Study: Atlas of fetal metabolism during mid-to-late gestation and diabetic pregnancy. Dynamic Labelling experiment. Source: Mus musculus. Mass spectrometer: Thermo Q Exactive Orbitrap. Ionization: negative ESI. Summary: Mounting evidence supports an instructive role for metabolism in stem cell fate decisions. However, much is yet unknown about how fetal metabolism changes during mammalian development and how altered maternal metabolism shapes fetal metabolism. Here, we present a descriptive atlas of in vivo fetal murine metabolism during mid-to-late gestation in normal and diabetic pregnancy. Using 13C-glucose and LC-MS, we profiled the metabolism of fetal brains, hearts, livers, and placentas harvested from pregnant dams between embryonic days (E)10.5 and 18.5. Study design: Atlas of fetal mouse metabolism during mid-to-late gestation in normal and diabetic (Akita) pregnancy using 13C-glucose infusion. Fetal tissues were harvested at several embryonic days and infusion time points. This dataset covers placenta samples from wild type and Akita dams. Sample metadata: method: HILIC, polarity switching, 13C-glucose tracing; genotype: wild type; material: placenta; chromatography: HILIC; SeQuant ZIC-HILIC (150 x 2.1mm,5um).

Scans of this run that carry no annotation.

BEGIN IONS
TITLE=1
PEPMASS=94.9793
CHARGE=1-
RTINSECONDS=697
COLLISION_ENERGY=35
76.9686 100
94.9792 55
END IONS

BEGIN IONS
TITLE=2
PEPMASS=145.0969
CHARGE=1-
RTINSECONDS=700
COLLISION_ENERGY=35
145.0968 100
101.0594 2
83.0489 2
71.0125 1
71.0490 1
101.0983 1
128.0338 1
68.8820 1
55.0166 1
END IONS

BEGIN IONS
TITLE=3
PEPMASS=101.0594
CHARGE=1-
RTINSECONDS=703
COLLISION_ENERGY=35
63.3828 100
75.7187 91
66.3700 83
61.9927 82
81.2990 81
88.6553 78
59.3116 77
END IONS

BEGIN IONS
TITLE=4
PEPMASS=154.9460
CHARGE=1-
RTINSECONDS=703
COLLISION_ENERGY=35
154.9461 100
155.1065 1
END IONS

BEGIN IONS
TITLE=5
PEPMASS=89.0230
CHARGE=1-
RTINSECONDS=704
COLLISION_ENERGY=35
89.0230 100
71.0126 3
58.7124 2
75.7860 2
83.1402 2
END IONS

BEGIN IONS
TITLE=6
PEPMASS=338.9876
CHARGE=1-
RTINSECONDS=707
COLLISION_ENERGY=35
78.9577 100
96.9682 93
241.0124 18
276.8729 18
158.9237 13
320.8821 12
176.9342 10
294.8810 7
111.8979 6
277.2406 6
153.0008 5
199.2237 5
END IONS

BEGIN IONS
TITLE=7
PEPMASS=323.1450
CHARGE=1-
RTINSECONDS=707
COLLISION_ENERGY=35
89.0229 100
143.0812 88
101.0230 59
71.0124 49
323.1450 45
119.0337 34
59.0125 28
113.0230 19
72.9917 7
161.0921 4
85.0279 4
149.0439 3
END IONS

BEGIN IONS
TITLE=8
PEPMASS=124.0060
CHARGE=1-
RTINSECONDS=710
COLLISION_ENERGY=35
124.0060 100
79.9558 57
94.0279 7
104.1049 6
END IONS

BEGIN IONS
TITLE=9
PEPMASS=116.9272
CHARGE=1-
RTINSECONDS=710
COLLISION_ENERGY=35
116.9271 100
99.9244 20
73.0281 4
60.9916 1
END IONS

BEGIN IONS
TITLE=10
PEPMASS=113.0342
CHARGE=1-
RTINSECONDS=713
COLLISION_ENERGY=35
68.9943 100
113.0344 17
85.0281 13
94.9790 11
105.1009 10
63.0665 8
END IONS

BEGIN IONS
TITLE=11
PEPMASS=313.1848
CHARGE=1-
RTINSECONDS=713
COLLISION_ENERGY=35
145.0968 100
END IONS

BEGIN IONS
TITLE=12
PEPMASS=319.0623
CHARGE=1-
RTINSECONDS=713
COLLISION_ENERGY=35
145.0968 100
154.9460 22
172.9566 17
END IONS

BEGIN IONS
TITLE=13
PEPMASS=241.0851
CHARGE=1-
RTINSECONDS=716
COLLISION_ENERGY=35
145.0970 100
96.9683 74
78.9577 58
157.1139 13
END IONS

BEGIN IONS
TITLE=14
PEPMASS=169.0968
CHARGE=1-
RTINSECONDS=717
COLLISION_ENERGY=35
169.0971 100
71.0124 7
125.0958 5
68.0128 3
87.0067 2
142.0852 2
162.1056 1
END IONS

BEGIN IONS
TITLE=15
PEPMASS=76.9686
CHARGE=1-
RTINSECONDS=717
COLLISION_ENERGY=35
76.9686 100
59.9658 1
END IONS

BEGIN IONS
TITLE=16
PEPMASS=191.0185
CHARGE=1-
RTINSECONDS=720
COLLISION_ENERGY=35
111.0073 100
87.0073 51
85.0280 33
191.0185 7
129.0179 7
END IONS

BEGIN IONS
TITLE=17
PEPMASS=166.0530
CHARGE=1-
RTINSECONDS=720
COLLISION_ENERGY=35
166.0530 100
79.9559 36
80.9637 3
END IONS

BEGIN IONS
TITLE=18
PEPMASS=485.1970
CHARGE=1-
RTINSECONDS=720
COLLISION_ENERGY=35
221.0659 100
485.1958 35
101.0230 27
143.0810 24
89.0230 22
119.0337 15
71.0125 13
113.0227 10
179.0550 9
131.0336 9
398.4375 7
85.0278 6
192.8816 6
274.8916 6
END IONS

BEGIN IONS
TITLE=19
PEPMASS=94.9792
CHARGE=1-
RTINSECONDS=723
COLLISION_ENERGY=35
76.9686 100
94.9792 55
END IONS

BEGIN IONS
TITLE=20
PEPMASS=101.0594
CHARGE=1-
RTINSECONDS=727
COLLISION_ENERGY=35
59.0123 100
98.6751 98
56.5044 82
66.0296 81
END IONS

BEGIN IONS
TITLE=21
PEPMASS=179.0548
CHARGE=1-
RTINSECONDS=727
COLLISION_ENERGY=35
87.0072 100
179.0552 65
161.0446 60
156.9201 32
114.9028 31
END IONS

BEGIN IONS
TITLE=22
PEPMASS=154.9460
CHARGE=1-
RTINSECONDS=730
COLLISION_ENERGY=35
154.9460 100
76.9681 1
136.9356 1
END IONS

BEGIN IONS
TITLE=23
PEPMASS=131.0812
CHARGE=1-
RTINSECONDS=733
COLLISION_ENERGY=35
131.0812 100
87.0438 1
87.0070 1
83.0599 1
85.0757 1
END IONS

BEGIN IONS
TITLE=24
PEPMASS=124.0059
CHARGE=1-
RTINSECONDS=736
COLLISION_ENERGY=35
124.0061 100
79.9560 33
69.9105 6
END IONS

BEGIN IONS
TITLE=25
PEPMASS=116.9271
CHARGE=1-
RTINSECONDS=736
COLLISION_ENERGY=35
116.9271 100
99.9244 20
73.0281 6
60.9917 1
END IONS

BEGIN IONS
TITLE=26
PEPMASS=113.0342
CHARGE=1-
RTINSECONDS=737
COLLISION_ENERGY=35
68.9942 100
94.9792 25
113.0344 20
85.0281 11
END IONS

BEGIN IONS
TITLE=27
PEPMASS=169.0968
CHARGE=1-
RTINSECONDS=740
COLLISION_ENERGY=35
169.0971 100
125.0956 7
71.0123 5
92.0129 2
80.1006 2
78.9574 2
END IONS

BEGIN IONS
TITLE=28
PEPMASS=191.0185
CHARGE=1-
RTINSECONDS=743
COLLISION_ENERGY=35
111.0073 100
87.0073 49
85.0281 34
129.0180 7
191.0185 7
END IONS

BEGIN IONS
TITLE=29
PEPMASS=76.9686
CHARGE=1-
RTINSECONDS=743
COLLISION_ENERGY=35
76.9686 100
59.9658 1
END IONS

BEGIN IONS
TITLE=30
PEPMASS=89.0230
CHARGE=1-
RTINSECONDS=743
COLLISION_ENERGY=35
89.0229 100
87.0070 3
59.5283 3
79.0136 2
END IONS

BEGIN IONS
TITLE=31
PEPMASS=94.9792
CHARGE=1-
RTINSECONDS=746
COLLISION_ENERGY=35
76.9686 100
94.9792 52
END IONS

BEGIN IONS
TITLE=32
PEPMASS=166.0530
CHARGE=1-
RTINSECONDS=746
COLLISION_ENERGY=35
166.0531 100
79.9559 34
80.9637 3
END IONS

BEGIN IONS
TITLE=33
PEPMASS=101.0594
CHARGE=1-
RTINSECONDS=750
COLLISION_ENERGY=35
98.5109 100
57.0331 100
94.0763 91
71.5093 90
END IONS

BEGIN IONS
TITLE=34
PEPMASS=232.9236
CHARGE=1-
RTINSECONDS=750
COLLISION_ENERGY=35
214.9122 100
232.9236 73
END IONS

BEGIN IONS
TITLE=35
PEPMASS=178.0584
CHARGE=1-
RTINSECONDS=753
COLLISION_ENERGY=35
87.0074 100
161.0443 93
140.9768 80
78.9576 74
85.0280 62
122.9662 60
117.9987 54
142.1242 53
63.0149 45
END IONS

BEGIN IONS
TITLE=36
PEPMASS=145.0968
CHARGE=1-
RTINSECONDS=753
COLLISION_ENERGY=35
145.0967 100
101.0594 2
83.0489 1
71.0488 1
99.0913 1
87.9124 1
72.9150 1
END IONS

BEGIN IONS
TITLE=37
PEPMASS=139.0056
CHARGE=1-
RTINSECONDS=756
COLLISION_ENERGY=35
78.9576 100
73.0280 23
78.9093 5
96.7062 4
61.7640 3
85.2989 3
55.7149 3
END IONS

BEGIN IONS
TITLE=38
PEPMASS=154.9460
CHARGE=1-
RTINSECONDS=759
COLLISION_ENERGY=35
154.9461 100
76.9688 1
END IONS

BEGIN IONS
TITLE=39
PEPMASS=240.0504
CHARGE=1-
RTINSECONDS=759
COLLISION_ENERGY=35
110.0232 100
128.0339 8
END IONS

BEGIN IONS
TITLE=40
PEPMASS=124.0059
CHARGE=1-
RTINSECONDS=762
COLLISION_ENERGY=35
124.0061 100
79.9561 39
63.0415 6
END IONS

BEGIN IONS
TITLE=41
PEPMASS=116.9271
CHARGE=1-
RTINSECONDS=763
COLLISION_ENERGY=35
116.9271 100
99.9244 19
73.0281 2
END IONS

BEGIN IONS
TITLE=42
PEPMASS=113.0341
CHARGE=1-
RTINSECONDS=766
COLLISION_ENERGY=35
68.9943 100
113.0343 22
71.9802 12
94.9789 10
END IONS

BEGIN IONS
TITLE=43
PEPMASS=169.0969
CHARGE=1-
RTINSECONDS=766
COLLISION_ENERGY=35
169.0971 100
71.0122 5
125.0965 3
114.8428 3
119.9186 3
52.9605 2
END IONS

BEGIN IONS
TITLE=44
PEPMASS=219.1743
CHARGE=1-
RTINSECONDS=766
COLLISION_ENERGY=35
219.1744 100
78.9577 2
END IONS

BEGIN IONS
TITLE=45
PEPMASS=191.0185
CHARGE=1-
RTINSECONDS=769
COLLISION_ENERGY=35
111.0073 100
87.0073 50
85.0280 31
191.0187 8
129.0179 7
END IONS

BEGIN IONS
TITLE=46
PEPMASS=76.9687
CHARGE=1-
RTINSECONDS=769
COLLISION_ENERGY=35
76.9686 100
59.9658 1
END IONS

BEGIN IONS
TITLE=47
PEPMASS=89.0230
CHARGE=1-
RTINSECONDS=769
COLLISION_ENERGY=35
89.0229 100
60.9917 3
87.0074 2
75.9315 2
52.9186 2
END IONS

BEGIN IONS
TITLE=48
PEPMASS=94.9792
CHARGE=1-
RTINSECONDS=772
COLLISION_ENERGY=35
76.9686 100
94.9792 53
END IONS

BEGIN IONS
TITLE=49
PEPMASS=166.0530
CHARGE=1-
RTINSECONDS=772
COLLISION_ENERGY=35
166.0530 100
79.9559 36
80.9638 3
END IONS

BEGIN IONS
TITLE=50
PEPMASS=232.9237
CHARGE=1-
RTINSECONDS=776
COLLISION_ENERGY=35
214.9122 100
232.9236 72
END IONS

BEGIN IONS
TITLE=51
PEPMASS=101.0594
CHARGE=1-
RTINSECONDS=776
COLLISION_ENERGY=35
101.0594 100
56.9943 3
60.9917 3
END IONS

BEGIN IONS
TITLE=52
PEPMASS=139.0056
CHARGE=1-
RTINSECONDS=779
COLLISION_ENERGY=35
78.9577 100
73.0281 33
88.8091 6
125.5072 6
99.3699 6
127.3398 6
128.9751 6
79.2523 5
59.3715 5
52.2711 5
END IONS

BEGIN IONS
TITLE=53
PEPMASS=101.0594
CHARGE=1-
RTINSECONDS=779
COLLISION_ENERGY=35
59.0126 100
78.5645 82
55.8747 73
55.8904 70
61.0245 66
50.3883 61
END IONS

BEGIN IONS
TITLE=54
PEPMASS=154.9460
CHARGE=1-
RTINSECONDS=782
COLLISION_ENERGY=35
154.9461 100
76.9688 1
END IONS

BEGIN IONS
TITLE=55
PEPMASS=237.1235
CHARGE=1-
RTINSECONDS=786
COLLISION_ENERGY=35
237.1237 100
193.1334 16
218.9097 10
78.9576 6
127.9595 2
165.8920 2
123.0848 2
END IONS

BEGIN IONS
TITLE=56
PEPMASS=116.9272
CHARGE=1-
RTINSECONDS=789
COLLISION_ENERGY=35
116.9271 100
99.9244 21
73.0280 2
END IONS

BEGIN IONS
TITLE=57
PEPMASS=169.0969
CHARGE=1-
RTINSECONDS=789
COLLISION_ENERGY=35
169.0971 100
125.0961 6
71.0122 5
111.9180 4
143.8373 3
90.0118 2
END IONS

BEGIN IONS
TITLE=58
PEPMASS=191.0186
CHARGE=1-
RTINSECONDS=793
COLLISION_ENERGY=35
111.0073 100
87.0073 49
85.0281 33
191.0188 9
129.0179 7
57.0331 3
END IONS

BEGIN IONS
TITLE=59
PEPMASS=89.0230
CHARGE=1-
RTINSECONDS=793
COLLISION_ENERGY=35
89.0230 100
71.0125 5
51.9956 2
END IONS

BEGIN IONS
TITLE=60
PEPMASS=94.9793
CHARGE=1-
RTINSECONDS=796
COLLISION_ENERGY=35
76.9686 100
94.9792 51
END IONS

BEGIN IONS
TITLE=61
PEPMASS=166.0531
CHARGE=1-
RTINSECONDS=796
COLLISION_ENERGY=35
166.0530 100
79.9559 35
80.9638 2
END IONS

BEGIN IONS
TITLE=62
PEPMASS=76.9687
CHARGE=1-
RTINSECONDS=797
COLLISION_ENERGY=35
76.9686 100
59.9658 1
END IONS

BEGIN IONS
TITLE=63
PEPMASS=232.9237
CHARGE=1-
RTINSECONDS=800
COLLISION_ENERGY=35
214.9121 100
232.9236 68
END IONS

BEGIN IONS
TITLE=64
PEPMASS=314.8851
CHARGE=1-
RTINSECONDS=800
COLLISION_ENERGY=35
314.8853 100
296.8747 95
274.8923 10
278.8768 5
169.1432 4
258.9034 3
214.2363 3
167.1393 3
END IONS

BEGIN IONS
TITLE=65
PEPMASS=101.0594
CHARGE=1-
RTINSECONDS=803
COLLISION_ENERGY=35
59.0123 100
85.4828 89
93.6132 85
66.5776 83
51.1309 76
96.1206 75
END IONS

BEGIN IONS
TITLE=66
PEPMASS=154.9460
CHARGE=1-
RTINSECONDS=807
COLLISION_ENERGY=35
154.9461 100
76.9688 1
136.9343 1
END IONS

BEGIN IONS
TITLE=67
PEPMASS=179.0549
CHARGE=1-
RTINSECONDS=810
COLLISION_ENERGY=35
87.0073 100
179.0543 78
122.9666 52
140.9768 39
99.0078 38
161.0446 36
56.9944 36
122.9367 32
78.9576 31
79.0754 23
79.0806 22
76.0917 22
END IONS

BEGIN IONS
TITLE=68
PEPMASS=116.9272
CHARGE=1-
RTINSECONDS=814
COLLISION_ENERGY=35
116.9271 100
99.9244 21
73.0281 5
60.9917 1
END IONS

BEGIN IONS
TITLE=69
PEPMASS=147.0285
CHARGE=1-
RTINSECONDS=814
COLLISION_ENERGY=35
147.0275 100
87.0073 78
85.0280 77
128.9744 28
89.8807 26
107.8529 26
59.0120 24
END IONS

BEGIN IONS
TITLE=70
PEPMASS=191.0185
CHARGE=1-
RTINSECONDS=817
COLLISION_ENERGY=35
111.0073 100
87.0073 52
85.0280 33
129.0180 10
191.0177 7
END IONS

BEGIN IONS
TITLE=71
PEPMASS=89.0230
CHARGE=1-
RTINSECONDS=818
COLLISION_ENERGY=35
89.0229 100
87.0073 3
57.0837 3
62.7287 3
56.1156 2
70.5991 2
END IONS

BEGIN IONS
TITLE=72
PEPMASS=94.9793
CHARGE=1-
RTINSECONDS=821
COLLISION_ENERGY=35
76.9686 100
94.9792 54
END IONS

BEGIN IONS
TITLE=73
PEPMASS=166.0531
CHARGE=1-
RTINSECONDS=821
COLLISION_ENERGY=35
166.0531 100
79.9559 35
80.9638 3
END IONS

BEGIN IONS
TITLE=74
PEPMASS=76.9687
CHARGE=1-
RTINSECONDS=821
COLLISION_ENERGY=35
76.9686 100
59.9659 1
END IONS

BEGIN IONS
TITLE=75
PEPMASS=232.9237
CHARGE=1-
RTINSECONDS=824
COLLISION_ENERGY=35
214.9122 100
232.9237 70
END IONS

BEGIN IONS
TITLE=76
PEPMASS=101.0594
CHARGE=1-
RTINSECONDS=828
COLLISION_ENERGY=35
101.0594 100
56.9944 6
60.9917 3
68.9945 1
52.0283 1
END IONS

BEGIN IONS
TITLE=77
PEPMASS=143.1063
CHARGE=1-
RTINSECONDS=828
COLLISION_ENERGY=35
143.1064 100
125.0598 3
117.0690 3
65.0854 3
127.0010 3
52.9646 2
END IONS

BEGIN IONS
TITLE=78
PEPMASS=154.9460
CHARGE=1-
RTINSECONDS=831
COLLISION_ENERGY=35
154.9461 100
76.9682 1
136.9356 1
END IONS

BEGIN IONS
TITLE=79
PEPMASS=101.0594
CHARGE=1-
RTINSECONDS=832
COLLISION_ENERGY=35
87.7042 100
78.8708 91
82.9659 87
59.0124 86
66.5782 83
80.5356 82
59.3569 80
72.2863 79
END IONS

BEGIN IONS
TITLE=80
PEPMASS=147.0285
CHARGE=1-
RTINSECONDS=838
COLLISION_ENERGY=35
147.0280 100
87.0075 79
85.0281 45
129.0175 28
END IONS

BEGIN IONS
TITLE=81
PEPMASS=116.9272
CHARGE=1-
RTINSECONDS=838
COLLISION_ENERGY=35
116.9271 100
99.9244 20
73.0281 5
60.9916 2
99.0076 1
END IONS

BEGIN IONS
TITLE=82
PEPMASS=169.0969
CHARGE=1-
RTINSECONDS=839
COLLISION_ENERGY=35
169.0972 100
71.0124 8
125.0959 7
59.9950 3
END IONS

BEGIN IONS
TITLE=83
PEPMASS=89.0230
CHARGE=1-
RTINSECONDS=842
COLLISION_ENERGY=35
89.0230 100
73.0103 3
68.9228 3
50.9571 2
59.9840 2
51.9401 2
END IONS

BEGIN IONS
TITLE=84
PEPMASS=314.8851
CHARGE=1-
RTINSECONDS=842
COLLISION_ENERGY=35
314.8858 100
296.8743 83
274.8928 11
296.9062 5
END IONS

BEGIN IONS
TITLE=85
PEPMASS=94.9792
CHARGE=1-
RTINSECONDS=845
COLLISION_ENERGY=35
76.9686 100
94.9792 52
END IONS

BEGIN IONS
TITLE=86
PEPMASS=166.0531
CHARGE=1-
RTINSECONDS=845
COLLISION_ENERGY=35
166.0531 100
79.9559 36
80.9638 3
END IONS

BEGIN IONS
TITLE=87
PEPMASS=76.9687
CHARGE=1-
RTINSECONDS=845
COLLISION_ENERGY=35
76.9686 100
59.9658 1
END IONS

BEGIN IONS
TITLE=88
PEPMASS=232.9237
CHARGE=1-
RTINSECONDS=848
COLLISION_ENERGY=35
214.9119 100
232.9234 74
END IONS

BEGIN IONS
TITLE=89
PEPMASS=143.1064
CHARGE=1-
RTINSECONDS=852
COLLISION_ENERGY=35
143.1063 100
99.0440 4
116.9146 3
130.0963 3
END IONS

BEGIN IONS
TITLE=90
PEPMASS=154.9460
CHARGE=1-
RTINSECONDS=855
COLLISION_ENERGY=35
154.9461 100
76.9687 1
136.9349 1
END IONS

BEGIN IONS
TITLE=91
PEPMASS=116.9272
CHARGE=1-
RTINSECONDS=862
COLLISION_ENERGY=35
116.9271 100
99.9244 22
73.0281 6
60.9916 2
99.0071 1
END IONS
